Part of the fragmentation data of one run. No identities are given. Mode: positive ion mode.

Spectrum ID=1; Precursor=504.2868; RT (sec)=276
#	Peak m/z	int
1	162.074	754
2	211.104	667
3	217.940	737
4	229.050	684
5	256.138	719
6	283.001	702
7	291.088	789
8	296.879	1000
9	324.217	719
10	354.083	737
11	369.055	842
12	395.063	912
13	395.838	684
14	400.816	754
15	406.880	877
16	412.245	912
17	413.867	807
18	471.264	982
19	472.263	807
20	475.235	702
21	490.243	684
22	495.767	667

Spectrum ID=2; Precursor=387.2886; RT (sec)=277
#	Peak m/z	int
1	137.098	225
2	177.088	230
3	178.116	236
4	182.178	219
5	185.118	303
6	204.062	174
7	205.084	281
8	205.130	1000
9	206.131	421
10	207.093	242
11	212.858	180
12	220.050	337
13	223.137	208
14	242.103	259
15	279.893	169
16	296.215	225
17	301.213	197
18	306.933	292
19	327.203	236
20	343.203	259
21	343.291	236
22	346.981	230

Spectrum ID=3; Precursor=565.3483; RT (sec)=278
#	Peak m/z	int
1	204.070	879
2	277.856	621
3	321.078	530
4	378.921	621
5	384.193	728
6	419.719	561
7	422.010	743
8	427.836	667
9	437.811	667
10	437.857	621
11	438.886	682
12	460.717	546
13	484.681	1000
14	510.298	561
15	518.891	743
16	526.239	561
17	526.928	667
18	529.444	864
19	534.186	712
20	535.300	621
21	563.310	697
22	563.396	940

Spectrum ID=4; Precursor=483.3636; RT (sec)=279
#	Peak m/z	int
1	119.081	407
2	135.108	347
3	158.078	331
4	161.141	373
5	181.011	483
6	189.131	347
7	197.113	365
8	209.125	365
9	215.132	356
10	242.199	365
11	263.128	339
12	265.077	491
13	276.156	339
14	283.219	356
15	292.210	331
16	314.857	331
17	337.252	975
18	350.889	407
19	370.851	339
20	410.266	365
21	412.280	1000
22	453.258	466

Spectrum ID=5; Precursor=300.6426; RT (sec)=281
#	Peak m/z	int
1	107.080	402
2	115.075	303
3	152.104	410
4	160.098	369
5	174.031	312
6	179.115	312
7	191.178	303
8	192.074	361
9	196.072	303
10	209.088	344
11	217.104	328
12	219.132	336
13	222.127	418
14	227.099	369
15	235.124	361
16	244.131	1000
17	248.932	303
18	255.132	394
19	257.187	303
20	258.148	394
21	272.069	402
22	282.908	336

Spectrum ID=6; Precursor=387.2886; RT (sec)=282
#	Peak m/z	int
1	134.937	146
2	136.132	196
3	146.101	158
4	171.069	196
5	178.128	154
6	205.130	1000
7	211.073	161
8	223.104	146
9	224.930	169
10	236.126	219
11	237.118	154
12	241.091	215
13	249.014	150
14	260.970	169
15	273.108	161
16	276.116	150
17	282.902	185
18	287.014	181
19	288.722	200
20	310.142	188
21	320.903	181
22	328.135	158

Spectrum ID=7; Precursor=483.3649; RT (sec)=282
#	Peak m/z	int
1	135.117	246
2	201.158	403
3	227.142	387
4	227.184	199
5	229.072	188
6	232.127	246
7	252.149	225
8	259.074	230
9	265.206	215
10	281.190	262
11	318.810	204
12	319.242	565
13	320.241	236
14	337.256	419
15	366.273	215
16	395.099	241
17	412.285	1000
18	413.287	230
19	426.992	199
20	430.290	204
21	435.216	278
22	458.234	236

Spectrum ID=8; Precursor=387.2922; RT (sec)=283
#	Peak m/z	int
1	125.062	238
2	144.978	318
3	149.017	292
4	157.018	252
5	166.079	245
6	178.117	305
7	179.123	324
8	182.001	245
9	183.117	238
10	185.020	245
11	202.000	252
12	205.129	1000
13	206.111	318
14	251.139	311
15	254.881	252
16	266.027	252
17	270.915	324
18	301.897	238
19	303.095	338
20	329.157	271
21	341.207	265
22	369.246	311

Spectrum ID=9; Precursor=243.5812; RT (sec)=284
#	Peak m/z	int
1	100.110	344
2	105.067	352
3	120.985	359
4	127.078	352
5	135.050	344
6	140.142	969
7	143.062	469
8	145.100	281
9	151.112	305
10	163.142	305
11	172.005	445
12	172.873	281
13	174.026	328
14	178.120	352
15	179.995	320
16	183.133	359
17	187.108	312
18	200.137	312
19	203.934	281
20	204.933	344
21	226.174	1000
22	230.922	391

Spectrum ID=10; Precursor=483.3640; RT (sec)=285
#	Peak m/z	int
1	133.084	341
2	157.104	386
3	163.135	379
4	169.104	371
5	172.117	356
6	175.144	583
7	209.138	379
8	228.141	386
9	231.170	348
10	241.153	371
11	241.198	318
12	337.248	932
13	341.034	326
14	357.270	333
15	387.225	333
16	390.821	333
17	391.829	356
18	399.999	447
19	412.278	1000
20	413.287	402
21	427.502	318
22	457.267	439

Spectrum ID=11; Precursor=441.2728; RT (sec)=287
#	Peak m/z	int
1	133.085	677
2	140.115	569
3	140.148	677
4	156.146	615
5	183.143	738
6	225.091	646
7	227.117	615
8	233.177	677
9	237.160	615
10	247.086	631
11	273.104	585
12	273.137	738
13	294.988	738
14	300.890	785
15	309.885	723
16	358.135	785
17	371.900	600
18	379.361	600
19	384.374	693
20	396.127	1000
21	403.225	646
22	439.719	646

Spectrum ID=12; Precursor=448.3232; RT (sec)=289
#	Peak m/z	int
1	129.092	661
2	135.112	714
3	143.081	714
4	155.082	679
5	156.137	803
6	199.139	714
7	205.158	679
8	210.125	732
9	227.158	857
10	233.114	839
11	261.077	1000
12	270.208	732
13	291.941	821
14	296.225	661
15	298.837	821
16	328.821	697
17	337.251	732
18	342.867	679
19	352.879	697
20	366.879	679
21	391.255	679
22	392.275	750

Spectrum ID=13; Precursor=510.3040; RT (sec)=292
#	Peak m/z	int
1	125.031	394
2	190.049	255
3	195.029	343
4	200.058	314
5	215.129	336
6	230.061	263
7	235.139	314
8	242.940	328
9	289.941	285
10	309.140	277
11	323.121	248
12	335.196	380
13	347.189	299
14	385.422	350
15	392.839	358
16	393.814	299
17	411.050	350
18	411.155	248
19	457.250	307
20	504.273	299
21	507.292	1000
22	508.295	321

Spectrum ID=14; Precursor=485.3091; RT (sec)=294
#	Peak m/z	int
1	158.082	181
2	159.115	192
3	219.117	174
4	282.132	164
5	301.247	171
6	309.255	160
7	319.270	160
8	320.240	167
9	337.249	272
10	338.259	321
11	349.034	206
12	369.709	192
13	374.763	160
14	381.886	188
15	412.281	1000
16	413.290	585
17	422.819	188
18	426.244	195
19	430.296	554
20	431.296	289
21	456.174	192
22	466.319	258

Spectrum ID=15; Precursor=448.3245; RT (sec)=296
#	Peak m/z	int
1	105.885	532
2	107.088	479
3	147.117	532
4	175.096	532
5	184.122	457
6	191.068	468
7	204.113	553
8	223.153	457
9	227.141	479
10	237.075	543
11	250.175	564
12	255.113	468
13	273.101	521
14	275.696	457
15	294.818	543
16	295.249	468
17	317.131	575
18	320.245	511
19	336.235	617
20	367.859	457
21	445.276	1000
22	446.289	489

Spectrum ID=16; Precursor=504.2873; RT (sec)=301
#	Peak m/z	int
1	147.094	644
2	193.079	813
3	193.160	729
4	277.136	695
5	278.207	678
6	281.103	627
7	306.221	796
8	309.924	898
9	323.157	746
10	325.182	813
11	352.378	779
12	353.900	610
13	354.934	746
14	362.902	796
15	371.111	1000
16	377.098	712
17	419.079	898
18	445.263	746
19	468.228	627
20	480.260	661
21	487.229	712
22	501.349	627

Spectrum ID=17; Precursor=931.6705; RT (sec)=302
#	Peak m/z	int
1	412.296	157
2	413.288	141
3	430.293	633
4	431.296	306
5	448.304	407
6	449.307	141
7	450.288	185
8	461.448	161
9	466.314	1000
10	488.284	181
11	504.264	137
12	512.287	149
13	522.291	141
14	626.206	173
15	647.811	141
16	685.920	141
17	718.449	165
18	726.206	149
19	780.694	141
20	801.846	165
21	806.090	185
22	827.054	177

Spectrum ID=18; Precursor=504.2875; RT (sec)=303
#	Peak m/z	int
1	148.039	643
2	152.087	572
3	210.827	548
4	213.046	560
5	223.089	631
6	224.020	500
7	231.088	608
8	250.171	476
9	283.105	512
10	294.169	488
11	301.160	595
12	320.832	560
13	358.008	572
14	373.184	476
15	385.164	691
16	410.807	500
17	414.069	500
18	417.226	703
19	428.844	536
20	454.266	488
21	459.017	488
22	486.255	1000

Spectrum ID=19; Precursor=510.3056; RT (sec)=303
#	Peak m/z	int
1	101.062	768
2	127.071	732
3	143.067	549
4	189.103	549
5	197.116	512
6	257.091	573
7	262.106	622
8	266.166	524
9	301.150	659
10	329.206	622
11	333.173	598
12	344.120	561
13	354.859	512
14	357.093	646
15	392.187	634
16	396.198	524
17	411.239	659
18	414.746	585
19	474.272	524
20	475.266	512
21	480.229	512
22	507.340	1000

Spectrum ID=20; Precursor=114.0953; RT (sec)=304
#	Peak m/z	int
1	111.973	1000

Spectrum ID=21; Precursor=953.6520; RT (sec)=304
#	Peak m/z	int
1	183.100	189
2	245.094	162
3	409.280	125
4	423.773	136
5	437.202	170
6	448.303	162
7	449.308	121
8	450.300	136
9	466.306	136
10	487.277	174
11	487.805	140
12	488.297	1000
13	489.302	324
14	490.308	158
15	493.125	125
16	505.283	174
17	674.003	121
18	741.675	155
19	772.092	151
20	775.791	162
21	781.356	177
22	934.834	177

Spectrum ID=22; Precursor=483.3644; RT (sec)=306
#	Peak m/z	int
1	130.052	196
2	147.114	192
3	157.097	188
4	173.099	188
5	189.126	188
6	197.133	192
7	209.134	292
8	210.128	204
9	226.198	200
10	227.144	379
11	229.171	221
12	252.155	200
13	286.104	188
14	295.199	271
15	319.244	763
16	320.250	375
17	337.247	363
18	360.755	192
19	412.282	1000
20	413.287	383
21	431.288	258
22	447.526	192

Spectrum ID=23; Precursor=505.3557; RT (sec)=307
#	Peak m/z	int
1	83.975	839
2	164.077	714
3	173.082	911
4	206.085	750
5	211.064	947
6	224.128	786
7	255.139	822
8	266.165	696
9	269.162	786
10	277.113	804
11	285.135	714
12	302.963	750
13	331.146	839
14	371.104	822
15	373.673	714
16	389.194	696
17	455.762	661
18	464.304	839
19	486.248	911
20	502.460	1000
21	503.285	679
22	503.479	714

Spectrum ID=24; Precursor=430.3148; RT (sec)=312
#	Peak m/z	int
1	102.948	311
2	107.085	456
3	119.084	372
4	145.099	622
5	157.099	411
6	158.077	772
7	159.116	428
8	168.111	372
9	183.111	483
10	199.146	706
11	209.133	822
12	211.147	383
13	213.160	733
14	227.140	1000
15	227.178	450
16	241.192	933
17	243.174	322
18	319.241	822
19	334.212	505
20	337.249	883
21	338.254	367
22	412.282	517

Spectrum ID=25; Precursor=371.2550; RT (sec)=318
#	Peak m/z	int
1	66.027	207
2	70.060	234
3	179.987	239
4	188.934	207
5	195.067	271
6	199.060	202
7	206.114	202
8	209.065	218
9	219.097	239
10	230.130	197
11	237.109	191
12	253.152	218
13	260.970	218
14	265.907	324
15	268.115	223
16	275.006	207
17	285.199	197
18	303.146	207
19	324.231	277
20	329.192	1000
21	330.230	197
22	331.193	197

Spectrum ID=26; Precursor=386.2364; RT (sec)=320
#	Peak m/z	int
1	100.954	369
2	111.077	255
3	165.083	329
4	183.062	470
5	195.123	275
6	199.965	335
7	201.078	1000
8	219.089	678
9	221.113	269
10	221.964	289
11	223.110	309
12	229.128	289
13	236.150	275
14	240.066	275
15	261.195	269
16	269.110	248
17	297.867	282
18	330.877	275
19	335.159	255
20	336.933	315
21	356.221	302
22	369.219	275

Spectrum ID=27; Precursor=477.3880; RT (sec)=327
#	Peak m/z	int
1	123.040	117
2	199.091	117
3	231.937	140
4	232.024	123
5	240.037	117
6	250.176	1000
7	251.179	226
8	252.194	129
9	259.132	115
10	267.187	129
11	278.204	123
12	286.849	151
13	287.125	120
14	291.333	123
15	300.233	134
16	309.168	123
17	335.171	142
18	382.210	151
19	415.080	120
20	429.281	131
21	431.278	117
22	475.291	302

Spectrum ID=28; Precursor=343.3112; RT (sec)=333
#	Peak m/z	int
1	95.088	81
2	109.100	85
3	123.115	73
4	128.983	81
5	139.004	85
6	156.017	77
7	158.128	83
8	163.109	144
9	178.979	79
10	180.984	77
11	183.173	246
12	201.124	90
13	212.184	79
14	222.884	90
15	240.229	1000
16	241.233	138
17	242.878	92
18	267.005	77
19	271.168	100
20	274.102	79
21	277.171	79
22	288.895	88

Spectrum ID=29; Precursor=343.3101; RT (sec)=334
#	Peak m/z	int
1	95.085	139
2	105.069	147
3	107.051	125
4	109.097	189
5	128.986	120
6	146.892	120
7	148.111	109
8	165.160	117
9	172.118	123
10	181.097	115
11	183.172	309
12	189.077	128
13	194.940	141
14	199.797	120
15	217.034	125
16	221.084	123
17	240.231	1000
18	241.235	365
19	272.113	149
20	275.112	115
21	298.064	117
22	306.051	115

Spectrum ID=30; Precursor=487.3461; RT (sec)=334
#	Peak m/z	int
1	105.071	566
2	193.985	589
3	229.081	578
4	231.173	522
5	263.175	478
6	266.137	1000
7	269.058	644
8	285.149	489
9	314.850	489
10	316.161	511
11	319.234	544
12	325.125	533
13	356.124	589
14	376.167	478
15	387.441	511
16	391.216	589
17	396.251	511
18	409.877	533
19	410.846	500
20	412.735	633
21	475.288	544
22	485.307	500

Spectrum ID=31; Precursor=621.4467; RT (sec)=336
#	Peak m/z	int
1	107.959	634
2	111.040	867
3	141.143	817
4	175.112	767
5	223.086	817
6	235.124	850
7	257.120	900
8	262.103	900
9	310.114	700
10	375.916	817
11	398.020	650
12	424.987	700
13	427.181	667
14	437.192	1000
15	437.244	650
16	508.784	750
17	509.282	917
18	518.042	867
19	536.801	700
20	563.267	667
21	568.760	667
22	585.740	750

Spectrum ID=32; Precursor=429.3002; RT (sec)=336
#	Peak m/z	int
1	105.036	529
2	105.067	471
3	123.082	609
4	133.086	460
5	200.109	540
6	209.085	494
7	221.134	552
8	224.161	471
9	225.127	506
10	237.113	1000
11	247.919	655
12	256.084	460
13	261.154	552
14	262.945	552
15	266.105	494
16	304.135	517
17	308.808	471
18	329.883	655
19	342.811	552
20	381.182	552
21	387.221	885
22	387.231	655

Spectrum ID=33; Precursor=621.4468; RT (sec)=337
#	Peak m/z	int
1	121.035	733
2	157.108	800
3	250.118	766
4	283.152	616
5	285.068	750
6	303.150	633
7	315.895	633
8	328.373	750
9	334.879	650
10	335.083	667
11	344.967	1000
12	363.823	633
13	373.253	750
14	406.077	616
15	436.217	700
16	437.199	616
17	449.346	700
18	480.805	650
19	589.334	700
20	601.593	766
21	606.343	616
22	619.412	683

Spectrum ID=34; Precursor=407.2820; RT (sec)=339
#	Peak m/z	int
1	105.053	599
2	123.118	187
3	139.142	166
4	142.016	156
5	147.080	156
6	166.087	177
7	178.115	201
8	188.032	166
9	205.130	263
10	209.119	197
11	214.114	159
12	215.127	1000
13	217.964	156
14	221.131	163
15	245.924	166
16	247.193	163
17	261.141	232
18	261.971	156
19	278.061	180
20	284.984	159
21	336.075	183
22	405.274	214

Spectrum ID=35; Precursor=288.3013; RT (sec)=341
#	Peak m/z	int
1	99.047	337
2	106.085	1000
3	121.105	219
4	124.155	163
5	131.066	197
6	173.116	197
7	175.004	197
8	187.059	180
9	187.091	230
10	191.087	253
11	194.903	354
12	203.913	185
13	210.928	230
14	216.945	202
15	233.150	208
16	234.949	236
17	249.086	185
18	270.237	208
19	270.276	281
20	271.046	191
21	277.059	169
22	286.238	275

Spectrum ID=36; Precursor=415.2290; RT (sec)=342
#	Peak m/z	int
1	105.055	369
2	111.079	378
3	119.085	1000
4	133.063	784
5	134.064	396
6	135.082	369
7	136.078	549
8	139.070	369
9	149.090	360
10	151.143	414
11	154.079	351
12	166.028	406
13	187.002	406
14	225.103	342
15	233.046	351
16	256.112	604
17	297.901	459
18	306.151	496
19	321.120	378
20	329.885	387
21	340.868	406
22	413.263	378

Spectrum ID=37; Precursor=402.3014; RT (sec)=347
#	Peak m/z	int
1	102.056	399
2	116.071	228
3	137.079	158
4	156.034	155
5	159.000	136
6	159.120	158
7	174.075	671
8	181.016	149
9	205.126	158
10	210.073	142
11	230.136	1000
12	231.143	136
13	235.172	168
14	276.827	136
15	286.198	579
16	286.232	225
17	287.202	142
18	288.823	146
19	314.859	152
20	314.937	146
21	335.196	171
22	366.188	155

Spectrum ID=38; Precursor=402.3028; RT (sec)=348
#	Peak m/z	int
1	102.055	91
2	116.068	46
3	132.071	41
4	134.140	36
5	158.113	91
6	165.091	44
7	167.017	36
8	172.128	59
9	174.074	387
10	187.105	38
11	188.136	37
12	207.236	38
13	230.138	1000
14	231.138	198
15	286.200	475
16	287.199	71
17	288.204	38
18	290.157	80
19	309.073	37
20	335.154	51
21	342.261	89
22	343.264	63

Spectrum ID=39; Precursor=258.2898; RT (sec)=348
#	Peak m/z	int
1	105.069	561
2	128.965	530
3	129.017	682
4	133.094	667
5	143.060	1000
6	145.061	697
7	156.911	515
8	158.105	621
9	160.020	621
10	169.014	758
11	171.051	591
12	173.085	697
13	181.011	621
14	194.901	591
15	198.915	576
16	200.925	621
17	214.956	515
18	216.081	576
19	229.120	545
20	234.953	591
21	235.936	561
22	252.949	682

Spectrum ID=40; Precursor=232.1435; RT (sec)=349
#	Peak m/z	int
1	103.057	216
2	115.963	157
3	121.107	171
4	128.058	144
5	129.068	167
6	131.107	187
7	142.118	144
8	144.090	154
9	147.118	148
10	158.093	144
11	160.073	190
12	161.075	167
13	162.893	187
14	164.991	184
15	175.100	246
16	176.112	177
17	187.125	187
18	188.070	1000
19	189.075	148
20	196.937	167
21	199.915	164
22	203.098	318

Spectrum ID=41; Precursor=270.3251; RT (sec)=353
#	Peak m/z	int
1	94.074	755
2	106.975	702
3	110.974	877
4	124.029	790
5	127.898	1000
6	131.016	684
7	133.098	755
8	135.114	913
9	149.049	649
10	151.107	649
11	159.198	649
12	168.073	667
13	172.107	667
14	183.065	825
15	186.091	983
16	192.872	649
17	198.056	737
18	200.137	737
19	235.053	684
20	253.114	790
21	262.948	684
22	268.167	965

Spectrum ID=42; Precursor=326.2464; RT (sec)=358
#	Peak m/z	int
1	107.082	549
2	109.064	338
3	133.104	368
4	136.116	331
5	145.100	368
6	147.005	353
7	151.109	346
8	163.114	346
9	181.039	323
10	181.998	331
11	197.082	1000
12	209.122	346
13	215.091	707
14	232.060	323
15	233.101	526
16	237.863	361
17	251.113	451
18	252.117	376
19	263.164	338
20	265.101	353
21	266.101	353
22	273.884	398

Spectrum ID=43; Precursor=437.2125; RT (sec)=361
#	Peak m/z	int
1	133.061	457
2	133.089	447
3	135.112	476
4	173.095	447
5	197.085	409
6	203.141	514
7	205.133	533
8	215.090	428
9	217.104	1000
10	269.067	600
11	279.121	752
12	285.242	562
13	298.183	409
14	304.134	419
15	356.135	409
16	361.890	495
17	366.863	600
18	373.707	457
19	377.236	495
20	415.156	609
21	435.236	466
22	435.303	733

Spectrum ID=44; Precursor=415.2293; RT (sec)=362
#	Peak m/z	int
1	107.085	481
2	115.088	208
3	116.071	226
4	118.073	208
5	119.082	1000
6	120.084	377
7	121.101	208
8	133.064	420
9	134.064	316
10	139.074	245
11	161.064	193
12	170.102	193
13	174.102	208
14	188.090	208
15	232.118	226
16	244.157	203
17	265.254	212
18	267.909	245
19	281.096	222
20	317.183	274
21	324.231	193
22	335.929	198

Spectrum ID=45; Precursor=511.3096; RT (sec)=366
#	Peak m/z	int
1	119.086	235
2	133.102	231
3	175.144	294
4	181.156	169
5	187.152	173
6	196.907	161
7	233.096	231
8	241.193	184
9	242.038	321
10	245.146	169
11	269.296	184
12	289.108	157
13	307.040	161
14	327.026	173
15	340.156	173
16	343.011	177
17	350.251	165
18	363.945	204
19	384.961	165
20	406.390	161
21	509.271	1000
22	509.381	251

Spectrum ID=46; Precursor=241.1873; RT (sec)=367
#	Peak m/z	int
1	95.083	255
2	103.053	242
3	113.026	333
4	117.054	229
5	123.005	242
6	126.979	301
7	129.017	242
8	132.080	261
9	133.061	229
10	137.011	301
11	139.086	261
12	150.882	235
13	156.079	255
14	169.923	255
15	171.102	1000
16	172.114	294
17	173.090	255
18	181.019	229
19	184.111	294
20	203.048	242
21	219.091	229
22	224.978	346

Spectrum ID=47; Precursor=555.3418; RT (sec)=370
#	Peak m/z	int
1	72.006	286
2	128.065	312
3	159.022	292
4	211.104	273
5	220.936	286
6	233.091	338
7	273.091	273
8	289.149	1000
9	290.202	312
10	291.122	292
11	291.151	286
12	291.220	279
13	298.180	292
14	311.204	318
15	325.231	344
16	348.194	273
17	361.209	273
18	397.920	286
19	419.115	299
20	439.294	299
21	440.835	305
22	553.280	416

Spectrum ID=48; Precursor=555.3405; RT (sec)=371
#	Peak m/z	int
1	133.082	176
2	136.083	179
3	140.144	187
4	177.021	157
5	195.003	157
6	233.083	465
7	240.205	154
8	250.225	172
9	256.874	176
10	257.005	176
11	257.050	179
12	289.153	1000
13	290.149	315
14	291.134	209
15	299.253	176
16	323.150	183
17	428.144	172
18	437.856	161
19	447.993	161
20	452.212	161
21	490.225	168
22	492.926	165

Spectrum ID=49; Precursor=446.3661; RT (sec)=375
#	Peak m/z	int
1	109.106	269
2	113.096	289
3	145.112	250
4	161.125	250
5	175.115	282
6	185.075	276
7	185.118	269
8	197.010	314
9	199.103	289
10	210.108	333
11	217.104	276
12	234.182	269
13	236.147	1000
14	237.152	256
15	255.129	276
16	277.135	250
17	279.158	276
18	289.132	250
19	306.107	244
20	329.883	250
21	353.160	353
22	353.208	256

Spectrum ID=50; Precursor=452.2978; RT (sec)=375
#	Peak m/z	int
1	104.103	740
2	123.089	394
3	140.144	378
4	146.025	370
5	165.012	346
6	176.030	488
7	184.075	362
8	191.033	331
9	198.087	425
10	243.226	354
11	267.184	441
12	278.164	346
13	280.110	339
14	290.155	386
15	311.258	1000
16	312.133	346
17	313.143	346
18	314.214	331
19	332.898	409
20	344.350	378
21	353.002	362
22	450.289	346

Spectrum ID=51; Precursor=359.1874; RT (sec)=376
#	Peak m/z	int
1	99.095	446
2	133.066	423
3	142.025	346
4	148.037	400
5	153.059	338
6	156.034	1000
7	182.033	400
8	182.127	392
9	220.026	400
10	249.115	423
11	253.105	362
12	263.178	408
13	268.970	346
14	278.091	362
15	293.906	508
16	298.053	354
17	301.171	338
18	302.177	338
19	316.157	377
20	317.137	523
21	330.118	492
22	337.924	369

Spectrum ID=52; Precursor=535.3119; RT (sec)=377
#	Peak m/z	int
1	104.114	886
2	119.094	830
3	124.084	792
4	160.999	849
5	197.116	924
6	208.110	886
7	264.121	924
8	271.121	962
9	279.157	849
10	284.940	1000
11	289.074	830
12	307.143	811
13	311.136	830
14	320.247	886
15	321.120	849
16	327.191	830
17	348.172	924
18	390.254	830
19	410.025	868
20	424.273	905
21	433.941	905
22	475.404	849

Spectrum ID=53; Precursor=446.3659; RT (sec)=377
#	Peak m/z	int
1	71.908	121
2	95.116	140
3	127.143	116
4	131.071	119
5	144.102	216
6	166.916	116
7	177.096	114
8	182.196	145
9	193.971	112
10	205.126	104
11	210.012	128
12	217.099	104
13	233.182	161
14	235.206	104
15	236.147	1000
16	270.250	124
17	305.243	138
18	347.184	104
19	384.344	221
20	428.332	161
21	429.343	171
22	437.115	112

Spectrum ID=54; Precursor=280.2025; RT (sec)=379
#	Peak m/z	int
1	47.986	185
2	96.061	151
3	112.988	168
4	137.094	245
5	147.080	185
6	149.022	181
7	149.088	161
8	150.089	362
9	152.103	265
10	163.995	158
11	165.089	154
12	165.114	198
13	194.083	279
14	195.087	352
15	197.015	191
16	212.922	171
17	219.047	164
18	224.074	171
19	224.127	1000
20	224.174	171
21	225.132	262
22	251.147	221

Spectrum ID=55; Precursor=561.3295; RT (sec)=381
#	Peak m/z	int
1	104.113	674
2	132.106	435
3	133.100	522
4	201.005	446
5	203.144	532
6	229.056	576
7	232.097	478
8	233.092	489
9	235.133	663
10	250.175	456
11	278.144	587
12	280.953	489
13	286.313	532
14	289.141	511
15	295.152	1000
16	301.150	565
17	333.180	500
18	341.170	554
19	346.996	446
20	473.286	446
21	485.837	478
22	552.426	435

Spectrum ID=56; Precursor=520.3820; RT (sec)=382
#	Peak m/z	int
1	104.107	150
2	145.098	153
3	184.072	1000
4	185.053	168
5	236.147	838
6	237.148	297
7	289.155	211
8	303.153	153
9	307.155	141
10	317.114	138
11	324.228	150
12	338.294	144
13	351.221	138
14	353.189	171
15	367.153	147
16	374.062	138
17	389.249	147
18	401.271	144
19	415.317	141
20	502.355	199
21	503.346	168
22	517.284	174

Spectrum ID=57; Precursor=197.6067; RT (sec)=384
#	Peak m/z	int
1	116.977	293
2	129.062	463
3	138.069	950
4	139.062	333
5	140.960	219
6	142.052	244
7	144.992	249
8	147.073	886
9	150.067	269
10	156.081	721
11	156.961	234
12	159.074	547
13	163.085	274
14	165.082	965
15	168.080	1000
16	168.112	244
17	174.976	293
18	177.085	567
19	182.995	229
20	185.115	219
21	186.091	333
22	190.999	219

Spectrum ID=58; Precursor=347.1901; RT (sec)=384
#	Peak m/z	int
1	111.039	411
2	147.027	713
3	156.032	1000
4	165.037	434
5	176.025	434
6	187.124	403
7	205.041	442
8	228.056	798
9	235.037	628
10	235.099	496
11	245.095	713
12	263.112	535
13	266.144	388
14	281.124	721
15	283.132	411
16	289.150	605
17	291.117	488
18	293.050	519
19	294.049	419
20	299.134	612
21	301.128	488
22	322.149	527

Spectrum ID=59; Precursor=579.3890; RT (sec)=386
#	Peak m/z	int
1	101.052	160
2	104.106	146
3	149.054	178
4	167.091	181
5	267.118	178
6	271.161	171
7	286.299	150
8	301.128	160
9	301.175	1000
10	302.180	425
11	312.129	167
12	313.280	199
13	332.316	160
14	345.233	219
15	347.169	160
16	351.183	178
17	367.126	171
18	417.353	150
19	505.722	153
20	507.263	164
21	519.245	164
22	523.292	310

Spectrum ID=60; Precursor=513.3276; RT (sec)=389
#	Peak m/z	int
1	93.077	581
2	109.114	608
3	122.104	689
4	131.087	716
5	133.061	649
6	133.100	608
7	151.114	716
8	167.107	676
9	184.988	757
10	194.118	716
11	205.127	608
12	231.215	581
13	246.152	608
14	253.165	743
15	273.145	676
16	289.149	1000
17	332.211	595
18	333.203	716
19	444.764	635
20	446.197	635
21	479.284	716
22	511.276	622

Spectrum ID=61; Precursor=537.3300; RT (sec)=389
#	Peak m/z	int
1	104.105	624
2	104.125	516
3	132.098	1000
4	132.997	484
5	150.813	484
6	151.146	613
7	225.160	484
8	243.291	775
9	255.085	473
10	263.226	484
11	267.207	538
12	272.168	462
13	303.140	462
14	310.342	506
15	348.392	538
16	366.170	581
17	379.068	559
18	381.346	484
19	418.224	581
20	421.225	549
21	466.185	506
22	470.285	462

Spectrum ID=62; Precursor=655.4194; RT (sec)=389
#	Peak m/z	int
1	77.927	161
2	97.028	164
3	131.073	204
4	132.985	161
5	145.050	168
6	155.062	193
7	163.060	431
8	221.219	266
9	222.240	186
10	223.098	164
11	239.235	1000
12	240.240	361
13	257.249	172
14	258.273	182
15	313.272	901
16	331.286	332
17	331.356	168
18	347.219	179
19	367.127	193
20	389.202	204
21	397.266	172
22	560.790	182

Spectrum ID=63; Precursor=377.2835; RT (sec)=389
#	Peak m/z	int
1	91.057	409
2	111.042	409
3	117.072	436
4	119.083	582
5	120.078	391
6	121.098	418
7	129.070	382
8	131.082	464
9	133.098	427
10	135.114	682
11	145.062	409
12	147.111	600
13	157.103	400
14	174.128	400
15	187.146	491
16	200.997	400
17	201.162	1000
18	201.197	391
19	240.900	427
20	267.207	646
21	287.203	573
22	375.210	427

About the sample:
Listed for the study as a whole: Acropora, Porites
MS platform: maXis
Study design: Coral holobionts on remote reef islands were sampled along transects across the interface with competing algae or other corals. Samples A to E run from coral, through the interaction zone, into the competitor. The study tests how self versus non-self interactions change the coral metabolome.
Preparation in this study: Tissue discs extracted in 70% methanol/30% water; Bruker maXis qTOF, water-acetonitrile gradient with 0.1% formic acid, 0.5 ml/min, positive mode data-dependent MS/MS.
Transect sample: E
Material: coral or algae tissue disc
Extract: 70% methanol
Setting: Vostok island
Method: maXis qTOF positive mode
Dataset: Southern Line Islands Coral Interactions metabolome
